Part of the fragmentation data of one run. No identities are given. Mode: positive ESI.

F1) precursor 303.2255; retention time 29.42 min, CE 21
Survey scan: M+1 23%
mz,intensity
102.1279,100
191.2241,70
66.9496,68
100.9852,61
203.0082,61

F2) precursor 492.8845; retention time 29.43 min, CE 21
mz,intensity
102.1276,100
158.9640,25
492.8843,16
349.2124,9
347.9971,9
429.1769,8
69.0237,8
234.8182,8
245.8113,7

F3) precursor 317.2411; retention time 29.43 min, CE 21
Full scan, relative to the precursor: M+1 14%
mz,intensity
102.1277,100
116.9638,40
67.0439,36
80.8786,32
276.3359,32
122.0016,30

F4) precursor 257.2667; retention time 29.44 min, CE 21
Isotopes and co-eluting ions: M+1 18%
mz,intensity
257.2667,100
203.0854,61
196.8880,7
83.0386,7
221.0555,6
195.0121,6
216.0475,6

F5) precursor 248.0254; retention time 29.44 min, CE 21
mz,intensity
248.0257,100
124.0726,19
219.8766,17
64.9105,16
55.0769,15

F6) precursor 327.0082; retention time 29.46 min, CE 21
mz,intensity
111.1515,100
82.9129,72
78.0615,66
80.0685,62

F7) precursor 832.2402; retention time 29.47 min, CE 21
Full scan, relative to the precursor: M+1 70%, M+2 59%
mz,intensity
832.2405,100
355.0704,52
299.0620,18
221.0843,14
281.0511,12
415.0378,10
359.0286,10
149.0444,8
239.0950,7
429.0874,6

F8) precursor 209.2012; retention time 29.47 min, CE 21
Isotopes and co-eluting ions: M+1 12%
mz,intensity
209.2013,100
203.0853,16
67.9317,2
166.0733,2
63.0890,2

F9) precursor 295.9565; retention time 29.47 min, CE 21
mz,intensity
207.1853,100
125.1074,79
90.9767,54
158.9329,23
141.1160,23
81.0728,22
59.0063,21

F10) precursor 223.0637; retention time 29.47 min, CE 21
mz,intensity
223.0638,100
149.0232,31
144.8571,16
107.0154,14
109.1082,14

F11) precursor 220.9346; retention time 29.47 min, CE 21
mz,intensity
203.0856,100
90.9767,51
54.0538,14

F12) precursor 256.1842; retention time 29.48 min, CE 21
mz,intensity
256.1841,100
194.0092,11
203.9921,2
174.8678,2
127.9800,1
55.0222,1

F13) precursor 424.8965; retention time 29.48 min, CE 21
mz,intensity
158.9640,100
424.8969,70
288.9220,29
222.0851,25
72.9455,25
110.0377,24
277.3240,23
138.9597,23
85.0704,23
152.1745,21

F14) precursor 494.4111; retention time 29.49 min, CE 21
mz,intensity
202.0778,100
129.9131,25
304.3127,23
418.3799,22

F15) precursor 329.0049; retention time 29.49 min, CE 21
mz,intensity
202.0779,100
225.2898,20
203.0834,19
205.1669,18
121.7348,17
299.4821,17
52.2070,17
52.1163,15

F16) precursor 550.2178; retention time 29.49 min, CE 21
mz,intensity
202.0775,100
203.0816,22
98.1084,21
503.2480,21
93.8751,20
486.2647,20

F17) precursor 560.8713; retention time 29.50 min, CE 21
mz,intensity
202.0778,100
560.8728,31
354.7204,23
459.9943,22
401.3864,20
109.0764,20
538.7770,19
84.0056,19
145.9355,18

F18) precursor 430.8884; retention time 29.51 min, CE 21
mz,intensity
202.0779,100
158.9642,78
144.1040,25
172.9182,24
82.0527,24
294.9963,22
158.8423,22
98.9841,22
289.1741,22

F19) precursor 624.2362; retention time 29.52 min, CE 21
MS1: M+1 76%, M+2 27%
mz,intensity
624.2365,100
202.0777,85
295.1029,55
369.1216,35
239.0955,34
221.0841,34
607.2076,28
521.3959,28
203.0848,25
225.0427,25

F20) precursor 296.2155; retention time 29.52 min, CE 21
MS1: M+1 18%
mz,intensity
296.2154,100
207.1856,41
202.0780,25
125.1073,17
90.9767,15
69.9128,6
274.7904,5

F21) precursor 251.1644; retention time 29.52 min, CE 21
mz,intensity
251.1641,100
202.0776,93
79.9785,17
203.0865,15
238.2918,15
179.2208,14
108.0934,14
235.8194,14
223.0762,14

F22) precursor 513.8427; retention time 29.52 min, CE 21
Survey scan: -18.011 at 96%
mz,intensity
202.0778,100
65.9872,21
232.1515,20
80.8978,19
64.9206,18

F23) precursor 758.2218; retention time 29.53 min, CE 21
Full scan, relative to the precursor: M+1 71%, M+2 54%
mz,intensity
758.2214,100
299.0614,28
359.0283,18
415.0362,15
355.0700,15
429.0867,13
149.0448,10
281.0515,9
503.1072,8
239.0948,7

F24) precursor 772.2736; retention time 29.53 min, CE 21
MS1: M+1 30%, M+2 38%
mz,intensity
772.2738,100
237.9940,40
629.6041,39
326.1530,38
488.9440,37
690.9646,34
600.2355,33
390.9982,32

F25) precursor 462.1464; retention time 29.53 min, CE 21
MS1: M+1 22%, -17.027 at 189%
mz,intensity
384.2566,100
115.1292,96
367.0888,93
300.6901,90
70.0376,90
408.3939,87

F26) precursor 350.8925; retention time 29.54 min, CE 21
mz,intensity
299.6660,100
59.9570,98
212.4002,98
50.5055,95
77.9616,90

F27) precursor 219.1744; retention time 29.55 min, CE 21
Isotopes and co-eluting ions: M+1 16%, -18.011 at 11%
mz,intensity
219.1745,100
139.9536,6

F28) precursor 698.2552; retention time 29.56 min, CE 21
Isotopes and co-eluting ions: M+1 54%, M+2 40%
mz,intensity
203.0850,100
123.0481,12
119.9411,12
656.2277,11
162.1527,11

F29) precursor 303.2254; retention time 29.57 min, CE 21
mz,intensity
102.1277,100
91.1258,32
270.7280,29
85.0691,27

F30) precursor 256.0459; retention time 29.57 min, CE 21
mz,intensity
256.0458,100
194.0096,69
75.0801,8
209.7997,8
56.0808,7

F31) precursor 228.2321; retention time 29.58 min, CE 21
mz,intensity
228.2322,100
203.0854,36
70.9614,7
155.8713,6
113.8703,6
82.9524,6
50.9986,5

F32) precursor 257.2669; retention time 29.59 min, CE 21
mz,intensity
257.2670,100
81.9845,9
184.9945,9
198.8293,9

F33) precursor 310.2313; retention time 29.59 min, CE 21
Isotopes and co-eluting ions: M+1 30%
mz,intensity
310.2320,100
203.0852,97
207.1859,37
125.1074,25
250.0563,22
95.9245,20
57.0713,19
81.0530,18
141.8896,18
257.7743,17

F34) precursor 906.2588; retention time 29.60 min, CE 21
mz,intensity
203.0858,100
356.0693,33
355.0710,26
847.4730,25
367.1281,22
281.0515,22
344.0717,21
395.6927,20
289.3165,20
160.1725,20

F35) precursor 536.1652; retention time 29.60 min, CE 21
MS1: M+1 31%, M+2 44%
mz,intensity
536.1616,100
478.0869,52
299.0620,52
362.8847,50
281.0498,49
118.8862,46
393.7622,43
78.8734,38

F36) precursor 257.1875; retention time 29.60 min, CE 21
mz,intensity
257.1870,100
203.0858,67
117.9514,15
88.8679,13
78.0985,13
82.0036,12

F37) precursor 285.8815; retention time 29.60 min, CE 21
mz,intensity
203.0856,100
216.0029,26
156.1697,19
82.9167,18

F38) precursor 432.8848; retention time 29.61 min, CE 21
mz,intensity
98.9842,100
202.0896,78
98.8806,74
361.3360,65
295.1486,62

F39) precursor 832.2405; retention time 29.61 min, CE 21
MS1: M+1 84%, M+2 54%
mz,intensity
832.2408,100
355.0698,67
299.0616,18
415.0357,13
281.0513,12
221.0842,11
239.0947,10
359.0271,9
552.3775,7
543.9805,6

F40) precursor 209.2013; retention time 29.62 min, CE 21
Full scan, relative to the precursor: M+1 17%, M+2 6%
mz,intensity
209.2011,100
149.0238,4
131.9995,3
122.0994,2
120.0046,2
92.8632,2

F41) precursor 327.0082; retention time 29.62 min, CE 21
mz,intensity
86.7777,100
127.7319,99
65.7893,95
67.9668,94
190.7265,92
56.2541,92
139.4248,91
78.6002,88
80.4132,87
107.4135,83

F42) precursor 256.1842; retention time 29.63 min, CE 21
mz,intensity
256.1841,100
194.0093,14
197.8528,2
183.7914,2
123.0872,2
201.1025,1
198.7904,1

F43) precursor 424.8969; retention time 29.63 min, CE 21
mz,intensity
203.0851,100
424.8962,41
288.9223,31
158.9642,27
227.1943,17
247.9111,16
212.1797,16
120.9046,16
218.8004,14

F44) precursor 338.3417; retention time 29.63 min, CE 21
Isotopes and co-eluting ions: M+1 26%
mz,intensity
338.3418,100
203.0859,89
157.1765,14
76.9119,14
199.0321,14
291.8147,14
292.8601,14
223.7988,14
69.9728,12

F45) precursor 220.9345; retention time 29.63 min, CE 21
mz,intensity
90.9768,100
205.1595,50
54.8955,38
114.9970,35
135.0074,35

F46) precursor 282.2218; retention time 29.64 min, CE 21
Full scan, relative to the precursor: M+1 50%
mz,intensity
203.0856,100
282.2214,66
90.9767,32
128.8772,14
164.8470,14
150.9085,14
260.9332,13

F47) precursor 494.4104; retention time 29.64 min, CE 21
mz,intensity
203.0864,100
454.4066,26
314.3853,23
125.8500,22
109.9130,22
55.0002,21
334.8405,21
122.9941,21
64.9077,21
54.0819,20

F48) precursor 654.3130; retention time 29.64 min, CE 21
mz,intensity
618.6055,100
603.3748,100
372.2341,96
500.1734,95
156.1331,94
249.7947,89
157.0155,86

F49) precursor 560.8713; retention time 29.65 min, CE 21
mz,intensity
158.9642,100
449.2634,61
171.1854,57
406.4970,56
288.9204,50
134.8730,49

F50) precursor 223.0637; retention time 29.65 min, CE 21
mz,intensity
223.0637,100
149.0236,22
58.0533,15
163.1475,14
167.1415,14

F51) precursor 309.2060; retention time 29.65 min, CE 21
mz,intensity
203.0859,100
309.2070,13
70.0304,13
93.9943,12
66.0435,11
80.0210,11
290.9962,10

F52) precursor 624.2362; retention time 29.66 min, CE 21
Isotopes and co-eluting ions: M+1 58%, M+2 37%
mz,intensity
624.2309,100
221.0842,47
295.1022,26
173.2456,25
102.4285,22
75.1144,22
229.6465,22
121.3184,21
94.5061,21
77.2308,21

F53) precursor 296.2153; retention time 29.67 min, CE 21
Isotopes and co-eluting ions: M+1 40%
mz,intensity
296.2154,100
207.1854,40
125.1076,18
90.9768,14
68.9577,6
159.1875,6
150.1804,5
58.0144,5

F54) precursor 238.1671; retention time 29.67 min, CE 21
mz,intensity
238.1670,100
132.0890,22
131.0854,14
129.9703,6

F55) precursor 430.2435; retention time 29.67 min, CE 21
mz,intensity
158.9644,100
430.2452,65
98.9840,50
62.0273,48
108.0363,46
197.8318,44
205.8661,42

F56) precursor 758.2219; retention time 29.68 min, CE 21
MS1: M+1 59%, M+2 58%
mz,intensity
758.2217,100
299.0616,38
359.0284,19
355.0697,18
203.0856,15
415.0372,15
429.0892,12
281.0516,11
503.1078,10
221.0847,7

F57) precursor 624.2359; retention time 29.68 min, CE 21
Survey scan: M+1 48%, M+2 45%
mz,intensity
483.2399,100
301.0164,92
558.3824,90
88.0487,89
193.0507,86
95.0590,86
137.9298,86
154.9240,85

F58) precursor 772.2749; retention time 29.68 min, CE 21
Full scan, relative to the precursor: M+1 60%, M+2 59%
mz,intensity
772.2748,100
130.1439,40
297.0850,38
324.7036,35
202.9431,34
340.2041,32
437.3021,30
120.8903,28
260.8297,28

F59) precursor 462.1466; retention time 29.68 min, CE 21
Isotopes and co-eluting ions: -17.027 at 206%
mz,intensity
203.0854,100
95.0071,21
104.1401,20
364.7244,19

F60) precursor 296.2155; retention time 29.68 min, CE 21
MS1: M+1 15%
mz,intensity
203.0849,100
281.0535,23
93.9001,18
201.0704,18
257.7811,17

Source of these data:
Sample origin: Homo sapiens; human cytomegalovirus
MS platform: Thermo Orbitrap Exploris 240
Time: 72 hours post infection
Treatment: HCMV infection with vehicle (water)
Method: positive mode, reversed phase C18
Strain: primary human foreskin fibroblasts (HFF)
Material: cultured primary fibroblast cells
Run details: dna synthesis inhibtor: H20 Time
Data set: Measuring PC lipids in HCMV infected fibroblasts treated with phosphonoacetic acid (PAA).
